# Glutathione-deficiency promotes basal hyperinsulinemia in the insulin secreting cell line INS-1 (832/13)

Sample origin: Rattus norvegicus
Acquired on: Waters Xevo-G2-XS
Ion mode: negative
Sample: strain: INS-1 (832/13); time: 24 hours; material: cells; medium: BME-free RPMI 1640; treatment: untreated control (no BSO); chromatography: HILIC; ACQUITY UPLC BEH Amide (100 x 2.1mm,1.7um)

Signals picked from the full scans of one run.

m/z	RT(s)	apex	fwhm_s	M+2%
601.154	296	1.2e4	1	-
257.057	296	1.2e4	2	-
297.047	296	7.6e3	1	-
826.190	296	8.1e4	1	-
1095.159	296	2.9e4	1	-
1013.152	296	2.8e4	1	-
505.081	296	2.6e4	2	-
931.146	296	2.0e4	1	-
423.078	296	1.6e4	2	-
671.073	296	1.4e4	2	-
847.167	296	7.3e3	1	-
565.344	296	7.0e4	1	-
917.079	296	6.1e4	2	-
835.074	296	5.4e4	2	-
753.071	296	3.4e4	2	-
647.365	296	2.2e4	1	-
587.085	296	2.0e4	2	-
669.086	296	1.7e4	2	-
751.094	296	9.1e3	2	-
999.079	297	6.5e4	2	-
1163.090	297	6.4e4	2	-
1082.091	297	1.8e4	2	-
729.382	297	1.0e4	1	-
1158.961	297	1.3e4	6	-
1076.961	297	1.2e4	5	-
994.952	297	7.7e3	3	-
1139.130	297	6.9e4	3	15
642.980	297	5.6e4	9	-
792.970	297	3.0e4	6	-
710.966	297	2.3e4	7	-
807.988	297	2.0e4	8	-
1008.971	297	1.5e4	9	24
628.961	297	1.2e4	6	-
942.977	297	1.1e4	3	-
577.002	297	9.9e3	5	-
860.957	297	8.3e3	6	-
696.953	297	5.7e3	2	-
591.012	298	2.5e4	3	-
194.988	298	1.3e4	12	-
374.141	298	1.3e4	5	-
495.002	298	7.3e3	12	-
456.140	298	7.3e3	3	-
926.970	298	7.2e3	13	37
538.146	298	5.8e3	4	-
412.999	298	5.7e3	9	-
276.991	298	6.9e4	14	-
1038.983	298	3.9e4	13	-
956.980	298	3.8e4	10	-
874.975	298	3.5e4	9	-
725.988	298	1.4e4	3	-
659.000	298	9.7e3	13	-
860.969	298	8.7e3	5	-
1024.969	298	8.6e3	9	-
1106.974	298	8.2e3	11	-
128.003	298	6.3e3	23	-
1188.978	298	6.7e3	16	-
919.998	298	6.1e3	2	-
455.228	299	3.9e4	10	-
456.147	299	6.6e3	2	-
971.997	299	3.1e4	20	-
988.011	299	6.3e3	8	-
1120.986	299	2.9e4	20	-
457.017	299	2.3e4	20	-
741.000	299	1.2e4	14	-
293.011	299	1.1e4	20	-
690.989	299	1.1e4	20	-
942.966	299	7.8e3	8	-
698.019	299	7.1e3	3	-
525.010	299	5.5e3	4	-
1086.987	300	1.1e4	19	-
210.006	300	9.9e3	21	-
1084.001	300	5.9e3	4	-
772.987	300	1.1e4	8	-
444.980	300	5.8e3	11	-
922.979	300	5.8e3	9	-
537.127	300	7.7e3	2	-
526.985	300	7.4e3	9	-
1026.007	300	5.8e3	5	-
772.997	301	1.2e4	7	-
905.009	301	2.1e4	17	-
441.998	302	1.2e4	22	-
689.012	302	1.2e4	17	-
1165.016	302	1.3e4	9	-
890.998	302	9.2e3	15	-
1102.012	302	7.9e3	8	-
865.330	302	1.2e4	14	-
853.019	302	8.3e3	17	-
1084.014	302	6.6e3	13	-
388.225	302	5.1e4	18	-
634.623	303	2.4e4	2	-
701.506	303	1.4e4	15	-
537.440	303	9.4e3	9	-
701.150	303	7.3e3	15	-
224.021	303	8.3e4	20	-
944.015	303	7.4e3	2	-
525.003	303	5.6e3	19	-
672.992	303	4.2e4	11	-
754.994	303	2.7e4	13	-
918.999	303	2.2e4	15	-
1001.004	303	1.8e4	14	27
